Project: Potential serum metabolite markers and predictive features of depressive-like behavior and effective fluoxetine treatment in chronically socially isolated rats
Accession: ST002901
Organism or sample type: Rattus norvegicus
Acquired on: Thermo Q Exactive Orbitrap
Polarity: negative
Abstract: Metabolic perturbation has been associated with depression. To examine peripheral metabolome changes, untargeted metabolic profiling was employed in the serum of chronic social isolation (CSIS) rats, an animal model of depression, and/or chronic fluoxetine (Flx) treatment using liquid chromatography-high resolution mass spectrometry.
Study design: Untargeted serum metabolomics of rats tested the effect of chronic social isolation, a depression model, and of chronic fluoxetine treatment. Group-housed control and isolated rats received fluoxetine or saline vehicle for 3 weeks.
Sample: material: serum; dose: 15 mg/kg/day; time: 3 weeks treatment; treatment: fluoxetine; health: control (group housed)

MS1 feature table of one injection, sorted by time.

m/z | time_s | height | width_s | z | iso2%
89.0121 | 505 | 2.3e4 | 66 | - | -
294.1792 | 505 | 2.0e4 | 27 | - | -
124.0416 | 505 | 1.2e4 | 27 | - | -
788.5454 | 509 | 3.9e5 | 13 | 1 | -
776.5450 | 509 | 3.1e5 | 13 | 1 | -
844.5692 | 509 | 1.3e5 | 20 | 1 | -
209.0671 | 509 | 1.2e5 | 36 | - | -
791.5640 | 509 | 8.4e4 | 13 | - | -
193.0358 | 509 | 6.1e4 | 13 | - | -
255.0722 | 509 | 3.0e4 | 13 | - | -
846.5866 | 512 | 2.7e5 | 17 | 1 | 17
764.5447 | 512 | 2.0e5 | 10 | - | -
248.1138 | 512 | 1.8e5 | 16 | - | -
188.0935 | 512 | 1.4e5 | 13 | - | -
144.1040 | 512 | 1.4e5 | 13 | - | -
790.5977 | 512 | 1.2e5 | 10 | - | -
792.5746 | 512 | 9.5e4 | 13 | 1 | -
239.0774 | 512 | 8.0e4 | 20 | - | -
816.5369 | 512 | 7.0e4 | 17 | 1 | -
522.2836 | 512 | 4.2e4 | 16 | - | -
862.5799 | 512 | 3.5e4 | 20 | - | -
78.9862 | 512 | 2.7e4 | 36 | - | -
524.2992 | 512 | 2.6e4 | 16 | - | -
102.9498 | 512 | 2.5e4 | 73 | - | -
329.0923 | 515 | 5.5e5 | 10 | - | -
132.8690 | 515 | 2.7e5 | 13 | - | -
858.5505 | 515 | 2.5e5 | 13 | 1 | -
764.5811 | 515 | 1.7e5 | 13 | - | -
157.0991 | 515 | 1.7e5 | 10 | - | -
134.8664 | 515 | 1.5e5 | 13 | - | -
285.0824 | 515 | 1.5e5 | 26 | - | -
293.1757 | 515 | 1.2e5 | 53 | - | -
135.0359 | 515 | 8.7e4 | 20 | - | -
886.5813 | 515 | 8.7e4 | 13 | 1 | -
874.5455 | 515 | 8.5e4 | 20 | 1 | -
89.0156 | 515 | 7.3e4 | 20 | - | -
275.0538 | 515 | 5.4e4 | 29 | - | -
165.0201 | 515 | 4.1e4 | 33 | - | -
102.0288 | 515 | 4.0e4 | 26 | - | -
138.0320 | 515 | 3.4e4 | 36 | - | -
90.0195 | 515 | 2.8e4 | 53 | - | -
120.0395 | 515 | 2.7e4 | 46 | - | -
125.0256 | 515 | 2.4e4 | 40 | - | -
140.0840 | 515 | 2.2e4 | 16 | - | -
146.0292 | 515 | 1.7e4 | 66 | - | -
84.9911 | 515 | 1.3e4 | 29 | - | -
140.0113 | 518 | 4.2e5 | 13 | - | -
117.0206 | 518 | 4.0e5 | 26 | - | -
128.9342 | 518 | 2.4e5 | 39 | - | -
118.9053 | 518 | 1.9e5 | 36 | - | -
137.1056 | 518 | 1.8e5 | 10 | - | -
116.9299 | 518 | 1.5e5 | 20 | - | -
317.0203 | 518 | 1.1e5 | 13 | - | -
66.0097 | 518 | 8.5e4 | 20 | - | -
144.0466 | 518 | 8.0e4 | 13 | - | -
89.0340 | 518 | 7.6e4 | 33 | - | -
253.0354 | 518 | 7.4e4 | 33 | - | -
457.2359 | 518 | 7.3e4 | 16 | - | -
116.0366 | 518 | 6.5e4 | 20 | - | -
200.0392 | 518 | 6.3e4 | 10 | - | -
85.0299 | 518 | 6.2e4 | 39 | - | -
120.9024 | 518 | 6.0e4 | 33 | - | -
115.0049 | 518 | 5.9e4 | 59 | - | -
297.0835 | 518 | 5.8e4 | 13 | - | -
78.9191 | 518 | 5.7e4 | 16 | - | -
173.0098 | 518 | 5.6e4 | 16 | - | -
99.0097 | 518 | 5.2e4 | 26 | - | -
130.9311 | 518 | 4.8e4 | 36 | - | -
161.0101 | 518 | 4.7e4 | 23 | - | -
433.2356 | 518 | 4.5e4 | 16 | - | -
245.0433 | 518 | 4.3e4 | 16 | - | -
834.5503 | 518 | 4.0e4 | 10 | - | -
133.0518 | 518 | 3.7e4 | 50 | - | -
265.1475 | 518 | 2.9e4 | 29 | - | -
205.0359 | 518 | 2.9e4 | 43 | - | -
88.0045 | 518 | 2.7e4 | 20 | - | -
205.0721 | 518 | 2.5e4 | 20 | - | -
137.9877 | 518 | 2.3e4 | 16 | - | -
221.0673 | 518 | 1.8e4 | 20 | - | -
278.0178 | 518 | 1.6e4 | 16 | - | -
127.0413 | 518 | 1.4e4 | 60 | - | -
92.0351 | 522 | 5.0e5 | 112 | - | -
86.0001 | 522 | 2.8e5 | 20 | - | -
135.0367 | 522 | 7.5e4 | 29 | - | -
342.9570 | 522 | 7.4e4 | 20 | - | -
223.0398 | 522 | 7.3e4 | 16 | - | -
135.0257 | 522 | 6.1e4 | 29 | - | -
160.8978 | 522 | 5.6e4 | 20 | - | -
232.9317 | 522 | 4.7e4 | 16 | - | -
144.0676 | 522 | 4.4e4 | 89 | - | -
93.0100 | 522 | 3.2e4 | 33 | - | -
173.0826 | 522 | 3.1e4 | 20 | - | -
193.0724 | 522 | 2.5e4 | 16 | - | -
135.0729 | 522 | 1.9e4 | 26 | - | -
175.0619 | 522 | 1.7e4 | 46 | - | -
223.0458 | 522 | 1.3e4 | 33 | - | -
315.0931 | 525 | 5.0e5 | 20 | 1 | -
231.9318 | 525 | 3.7e5 | 20 | - | -
190.9292 | 525 | 2.3e5 | 80 | - | -
230.9970 | 525 | 1.5e5 | 20 | - | -
146.9397 | 525 | 1.2e5 | 26 | - | -
430.1731 | 525 | 1.2e5 | 10 | - | -
89.0022 | 525 | 1.1e5 | 30 | - | -
306.9991 | 525 | 1.0e5 | 23 | - | -
235.9263 | 525 | 7.7e4 | 20 | - | -
187.9426 | 525 | 7.4e4 | 20 | - | -
340.9602 | 525 | 7.3e4 | 16 | - | -
329.1083 | 525 | 6.9e4 | 20 | - | -
293.0487 | 525 | 6.6e4 | 13 | - | -
308.9962 | 525 | 5.7e4 | 23 | - | -
96.0100 | 525 | 5.4e4 | 26 | - | -
178.8811 | 525 | 5.4e4 | 36 | - | -
150.9989 | 525 | 4.8e4 | 26 | - | -
299.0982 | 525 | 4.7e4 | 20 | - | -
201.0233 | 525 | 3.5e4 | 16 | - | -
159.0672 | 525 | 3.0e4 | 93 | - | -
157.8728 | 525 | 2.0e4 | 23 | - | -
153.0204 | 525 | 1.9e4 | 16 | - | -
145.0881 | 525 | 1.8e4 | 26 | - | -
203.9373 | 525 | 1.5e4 | 40 | - | -
128.0729 | 525 | 1.3e4 | 23 | - | -
276.0173 | 528 | 3.4e5 | 23 | 1 | -
361.1066 | 528 | 1.1e5 | 16 | - | -
267.0719 | 528 | 7.2e4 | 26 | - | -
190.1092 | 528 | 7.1e4 | 13 | - | -
83.0254 | 528 | 5.3e4 | 59 | - | -
163.0622 | 528 | 4.9e4 | 30 | - | -
148.0448 | 528 | 4.3e4 | 30 | - | -
294.1790 | 528 | 3.6e4 | 17 | - | -
283.0780 | 528 | 3.5e4 | 26 | - | -
171.9478 | 528 | 3.2e4 | 29 | - | -
230.0122 | 528 | 2.8e4 | 16 | - | -
191.0569 | 528 | 2.5e4 | 20 | - | -
131.0473 | 528 | 2.3e4 | 47 | - | -
172.0989 | 528 | 2.1e4 | 33 | - | -
221.1548 | 528 | 1.6e4 | 29 | - | -
857.6754 | 532 | 4.5e5 | 13 | 1 | 20
855.6601 | 532 | 2.9e5 | 13 | 1 | -
829.6440 | 532 | 1.3e5 | 13 | 1 | -
175.0367 | 532 | 8.7e4 | 17 | - | -
843.6603 | 532 | 7.2e4 | 13 | - | -
120.0137 | 532 | 3.7e4 | 29 | - | -
128.9608 | 532 | 2.0e4 | 43 | - | -
118.0523 | 532 | 1.8e4 | 50 | - | -
95.0146 | 532 | 1.6e4 | 26 | - | -
831.6594 | 535 | 1.1e5 | 17 | - | -
129.0569 | 538 | 4.9e5 | 39 | - | -
271.0699 | 538 | 3.5e5 | 10 | - | -
761.5821 | 538 | 1.9e5 | 13 | - | -
89.0028 | 538 | 1.2e5 | 43 | - | -
791.5935 | 538 | 1.1e5 | 17 | - | -
497.0754 | 538 | 8.7e4 | 13 | - | -
143.0709 | 538 | 7.6e4 | 17 | - | -
140.9873 | 538 | 7.0e4 | 33 | - | -
89.0353 | 538 | 5.3e4 | 56 | - | -
121.0420 | 538 | 4.5e4 | 13 | - | -
162.0499 | 538 | 3.9e4 | 46 | - | -
146.0469 | 538 | 3.1e4 | 33 | - | -
185.1190 | 538 | 2.9e4 | 43 | - | -
92.9755 | 538 | 2.6e4 | 109 | - | -
89.0420 | 538 | 2.3e4 | 13 | - | -
378.2414 | 542 | 3.9e5 | 10 | - | -
180.0344 | 542 | 2.7e5 | 13 | - | -
652.4561 | 542 | 2.1e5 | 10 | - | -
845.6748 | 542 | 5.7e4 | 17 | - | -
596.3938 | 545 | 3.1e5 | 13 | - | -
748.4255 | 545 | 2.0e5 | 13 | - | -
166.0152 | 545 | 2.9e4 | 20 | - | -
592.3625 | 548 | 5.2e5 | 13 | - | -
227.0777 | 548 | 5.1e5 | 13 | - | -
612.3878 | 548 | 4.8e5 | 13 | 1 | -
62.9294 | 548 | 4.7e5 | 10 | - | -
256.0596 | 548 | 1.4e5 | 17 | - | -
258.0567 | 548 | 5.7e4 | 17 | - | -
602.3017 | 548 | 5.3e4 | 26 | - | -
552.3310 | 552 | 5.1e5 | 16 | - | -
506.3246 | 552 | 4.5e5 | 17 | 1 | -
608.3575 | 552 | 3.0e5 | 13 | 1 | -
62.8169 | 552 | 2.7e5 | 13 | - | -
494.3251 | 552 | 2.3e5 | 16 | 1 | -
610.3723 | 552 | 1.2e5 | 17 | - | -
744.3939 | 552 | 8.4e4 | 17 | - | -
198.0236 | 552 | 7.6e4 | 30 | - | -
233.1547 | 552 | 2.7e4 | 23 | - | -
154.0586 | 555 | 2.8e5 | 16 | - | -
562.3158 | 555 | 2.5e5 | 13 | 1 | -
720.3939 | 555 | 2.3e5 | 13 | 1 | -
135.0860 | 555 | 2.3e5 | 10 | - | -
542.3020 | 555 | 1.4e5 | 13 | - | -
155.8668 | 555 | 6.0e4 | 16 | - | -
465.1447 | 555 | 3.8e4 | 23 | - | -
478.2936 | 558 | 3.6e5 | 13 | - | -
255.2330 | 558 | 3.0e5 | 16 | - | -
152.9874 | 558 | 2.6e5 | 13 | - | -
149.9955 | 561 | 5.2e5 | 20 | - | -
231.9320 | 561 | 3.0e5 | 16 | - | -
734.3657 | 561 | 1.4e5 | 13 | - | -
144.0313 | 561 | 7.2e4 | 23 | - | -
132.8690 | 565 | 5.5e5 | 23 | - | -
125.8743 | 565 | 3.9e5 | 29 | - | -
378.2414 | 565 | 3.7e5 | 35 | - | -
181.0725 | 565 | 3.6e5 | 13 | - | -
594.2966 | 565 | 3.1e5 | 13 | - | -
303.9209 | 565 | 2.8e5 | 26 | - | -
127.8714 | 565 | 2.4e5 | 29 | - | -
207.8375 | 565 | 2.0e5 | 26 | - | -
380.2570 | 565 | 1.2e5 | 22 | - | -
66.0097 | 565 | 7.6e4 | 16 | - | -
570.2967 | 568 | 3.3e5 | 13 | - | -
89.0470 | 568 | 1.3e5 | 46 | - | -
217.0149 | 571 | 4.5e5 | 26 | - | -
215.0662 | 571 | 4.0e5 | 26 | - | -
321.0384 | 571 | 3.7e5 | 16 | - | -
339.8976 | 571 | 2.9e5 | 19 | - | -
323.0362 | 571 | 2.7e5 | 13 | - | -
376.0393 | 571 | 2.4e5 | 13 | - | -
374.0418 | 571 | 2.4e5 | 13 | - | -
216.9457 | 571 | 2.1e5 | 19 | - | -
268.0358 | 571 | 1.8e5 | 16 | - | -
230.9973 | 571 | 1.7e5 | 29 | - | -
305.9177 | 571 | 1.6e5 | 19 | - | -
535.0482 | 571 | 1.4e5 | 19 | - | -
165.0413 | 574 | 4.7e5 | 19 | - | -
85.0299 | 574 | 2.7e5 | 22 | - | -
341.8940 | 574 | 2.6e5 | 22 | - | -
537.0454 | 574 | 2.0e5 | 19 | - | -
125.0256 | 574 | 1.6e5 | 13 | - | -
95.0147 | 574 | 1.3e5 | 16 | - | -
203.7996 | 574 | 1.0e5 | 32 | - | -
343.8915 | 574 | 9.8e4 | 22 | - | -
83.0143 | 574 | 9.2e4 | 19 | - | -
700.1711 | 574 | 7.5e4 | 29 | - | -
289.0691 | 577 | 4.5e5 | 10 | - | -
246.9915 | 577 | 3.7e5 | 13 | - | -
196.8123 | 577 | 3.2e5 | 29 | - | -
328.1168 | 577 | 2.3e5 | 32 | - | -
99.0097 | 577 | 1.9e5 | 22 | - | -
268.9969 | 577 | 1.5e5 | 26 | - | -
546.2952 | 577 | 1.5e5 | 16 | - | -
96.9230 | 577 | 1.2e5 | 32 | - | -
160.8505 | 577 | 1.0e5 | 29 | - | -
315.0929 | 577 | 9.5e4 | 26 | - | -
176.0289 | 577 | 8.2e4 | 35 | - | -
151.0411 | 577 | 7.5e4 | 29 | - | -
447.0600 | 577 | 7.1e4 | 22 | - | -
292.1402 | 581 | 5.3e5 | 29 | - | -
128.0366 | 581 | 3.6e5 | 42 | - | -
86.0001 | 581 | 2.0e5 | 35 | - | -
231.9327 | 581 | 1.6e5 | 16 | - | -
162.8331 | 581 | 1.5e5 | 29 | - | -
367.1047 | 581 | 1.3e5 | 10 | - | -
155.0127 | 581 | 1.2e5 | 29 | - | -
194.0773 | 584 | 5.4e5 | 10 | - | -
245.0435 | 584 | 4.8e5 | 19 | - | -
74.9403 | 584 | 3.3e5 | 13 | - | -
259.8159 | 584 | 1.7e5 | 20 | - | -
219.8458 | 584 | 1.4e5 | 16 | - | -
205.8402 | 584 | 1.1e5 | 10 | - | -
209.0677 | 584 | 6.8e4 | 10 | - | -
483.0442 | 584 | 5.6e4 | 20 | - | -
349.0023 | 587 | 3.5e5 | 13 | - | -
420.5128 | 587 | 2.2e5 | 20 | - | -
411.1231 | 587 | 1.8e5 | 13 | - | -
252.9736 | 587 | 1.8e5 | 20 | - | -
173.9981 | 587 | 1.6e5 | 23 | - | -
178.9505 | 587 | 9.9e4 | 20 | - | -
434.4904 | 587 | 9.7e4 | 16 | - | -
158.0832 | 587 | 9.0e4 | 74 | - | -
159.8462 | 587 | 7.3e4 | 16 | - | -
526.5180 | 587 | 7.1e4 | 13 | - | -
245.1141 | 590 | 3.3e5 | 13 | - | -
594.4996 | 590 | 9.2e4 | 20 | - | -
500.3212 | 590 | 7.9e4 | 13 | - | -
176.9535 | 590 | 7.7e4 | 20 | - | -
331.4800 | 594 | 4.1e5 | 16 | - | -
199.9710 | 594 | 3.5e5 | 20 | - | -
490.4892 | 594 | 2.9e5 | 16 | - | -
382.4858 | 594 | 2.4e5 | 16 | - | -
257.0548 | 594 | 2.3e5 | 13 | - | -
695.3330 | 594 | 1.9e5 | 13 | - | -
621.9992 | 594 | 1.8e5 | 20 | - | -
491.4878 | 594 | 1.8e5 | 16 | 1 | -
110.9182 | 594 | 1.5e5 | 20 | - | -
837.0073 | 594 | 1.5e5 | 13 | - | -
410.9845 | 594 | 1.4e5 | 16 | - | -
836.0104 | 594 | 1.3e5 | 16 | - | -
599.4914 | 594 | 1.3e5 | 16 | - | -
302.9807 | 594 | 1.2e5 | 13 | - | -
514.9946 | 594 | 1.2e5 | 10 | - | -
553.0206 | 594 | 1.0e5 | 16 | - | -
677.0000 | 594 | 1.0e5 | 16 | 1 | -
542.4938 | 594 | 9.8e4 | 13 | - | -
438.4846 | 594 | 9.6e4 | 16 | - | -
326.4867 | 594 | 9.1e4 | 16 | - | -
487.4941 | 594 | 8.6e4 | 16 | - | -
304.9771 | 594 | 7.6e4 | 16 | - | -
307.9736 | 594 | 7.5e4 | 16 | - | -
354.9858 | 597 | 5.4e5 | 20 | - | -
246.9823 | 597 | 5.3e5 | 20 | - | -
197.0227 | 597 | 4.5e5 | 29 | 1 | 30
106.9240 | 597 | 4.3e5 | 20 | - | -
515.9923 | 597 | 3.8e5 | 20 | - | -
461.9900 | 597 | 3.5e5 | 16 | - | -
409.9861 | 597 | 3.5e5 | 20 | - | -
623.9965 | 597 | 3.4e5 | 16 | 1 | 45
153.8696 | 597 | 3.2e5 | 13 | - | -
357.9812 | 597 | 3.2e5 | 16 | - | -
419.5143 | 597 | 2.8e5 | 20 | - | -
597.4943 | 597 | 2.6e5 | 16 | - | -
622.9969 | 597 | 2.6e5 | 16 | - | -
407.9894 | 597 | 2.6e5 | 20 | - | -
127.9447 | 597 | 2.5e5 | 20 | - | -
358.9798 | 597 | 2.3e5 | 16 | - | -
383.4840 | 597 | 2.3e5 | 16 | - | -
418.5158 | 597 | 2.3e5 | 20 | - | -
596.4957 | 597 | 2.3e5 | 16 | - | -
489.4903 | 597 | 2.2e5 | 20 | - | -
411.9832 | 597 | 2.1e5 | 20 | - | -
353.9868 | 597 | 2.0e5 | 16 | - | -
408.9874 | 597 | 2.0e5 | 20 | - | -
695.9974 | 597 | 1.9e5 | 13 | - | -
694.6683 | 597 | 1.9e5 | 16 | - | -
488.4929 | 597 | 1.8e5 | 16 | - | -
513.9955 | 597 | 1.8e5 | 20 | - | -
437.4855 | 597 | 1.8e5 | 13 | - | -
499.6562 | 597 | 1.8e5 | 16 | - | -
436.4874 | 597 | 1.7e5 | 16 | - | -
466.9832 | 597 | 1.7e5 | 20 | - | -
595.4969 | 597 | 1.7e5 | 20 | - | -
332.4782 | 597 | 1.7e5 | 16 | - | -
498.9900 | 597 | 1.6e5 | 16 | - | -
694.0011 | 597 | 1.5e5 | 16 | - | -
381.4868 | 597 | 1.5e5 | 16 | - | -
496.9933 | 597 | 1.4e5 | 13 | - | -
435.4885 | 597 | 1.3e5 | 16 | - | -
785.0041 | 597 | 1.3e5 | 16 | - | -
352.9889 | 597 | 1.3e5 | 20 | - | -
541.4944 | 597 | 1.2e5 | 16 | - | -
543.4913 | 597 | 1.2e5 | 13 | - | -
840.0035 | 597 | 1.1e5 | 16 | - | -
518.9874 | 597 | 1.0e5 | 16 | - | -
554.0192 | 597 | 9.9e4 | 20 | - | -
178.0518 | 597 | 9.6e4 | 130 | - | -
295.0071 | 597 | 7.3e4 | 13 | - | -
703.5006 | 597 | 6.9e4 | 16 | - | -
405.9917 | 597 | 6.2e4 | 13 | - | -
126.9995 | 597 | 5.6e4 | 16 | - | -
468.9801 | 597 | 4.6e4 | 13 | - | -
218.0404 | 600 | 3.8e5 | 13 | - | -
84.9517 | 600 | 2.7e5 | 19 | - | -
129.0682 | 600 | 1.1e5 | 26 | - | -
144.0677 | 600 | 6.6e4 | 68 | - | -
217.0193 | 603 | 5.5e5 | 13 | - | -
126.9372 | 603 | 4.5e5 | 65 | - | -
89.0224 | 603 | 4.1e5 | 32 | - | -
293.1141 | 603 | 3.4e5 | 13 | - | -
397.0925 | 603 | 2.7e5 | 13 | - | -
145.0517 | 603 | 7.3e4 | 91 | - | -
83.0142 | 606 | 5.3e5 | 13 | - | -
115.0413 | 606 | 4.5e5 | 16 | - | -
207.9946 | 606 | 3.2e5 | 13 | - | -
107.0361 | 606 | 2.5e5 | 10 | - | -
117.0570 | 606 | 1.9e5 | 107 | - | -
122.0260 | 606 | 1.7e5 | 16 | - | -
99.0461 | 606 | 1.6e5 | 13 | - | -
87.0457 | 606 | 1.1e5 | 10 | - | -
218.0410 | 606 | 9.9e4 | 13 | - | -
294.1191 | 610 | 5.4e5 | 10 | - | -
225.0471 | 610 | 4.9e5 | 13 | - | -
73.0296 | 610 | 3.7e5 | 16 | - | -
99.0097 | 610 | 3.5e5 | 19 | - | -
128.9343 | 610 | 3.4e5 | 55 | - | -
239.0772 | 610 | 2.6e5 | 16 | - | -
224.9733 | 610 | 2.2e5 | 10 | - | -
293.0488 | 610 | 1.8e5 | 10 | - | -
72.9932 | 610 | 1.6e5 | 32 | - | -
129.0206 | 610 | 1.5e5 | 39 | - | -
179.0843 | 610 | 1.4e5 | 13 | - | -
97.0303 | 610 | 1.3e5 | 13 | - | -
209.0671 | 610 | 9.8e4 | 26 | - | -
120.9025 | 610 | 6.0e4 | 55 | - | -
162.8950 | 610 | 4.8e4 | 32 | - | -
177.0412 | 613 | 5.3e5 | 62 | - | -
223.0463 | 613 | 3.8e5 | 52 | - | -
342.0828 | 613 | 3.3e5 | 13 | - | -
145.0153 | 613 | 1.6e5 | 22 | - | -
117.0206 | 616 | 4.7e5 | 36 | - | -
315.0932 | 616 | 3.6e5 | 26 | 1 | -
86.0001 | 616 | 2.4e5 | 26 | - | -
102.9579 | 616 | 1.8e5 | 26 | - | -
115.0049 | 616 | 1.5e5 | 23 | - | -
136.8643 | 616 | 1.2e5 | 88 | - | -
144.0313 | 616 | 9.8e4 | 45 | - | -
163.0258 | 616 | 9.2e4 | 39 | - | -
310.0965 | 616 | 8.5e4 | 19 | - | -
121.0308 | 616 | 7.1e4 | 85 | - | -
259.0126 | 616 | 5.6e4 | 13 | - | -
329.1088 | 616 | 4.4e4 | 10 | - | -
126.0208 | 616 | 3.9e4 | 20 | - | -
187.9425 | 619 | 2.5e5 | 23 | - | -
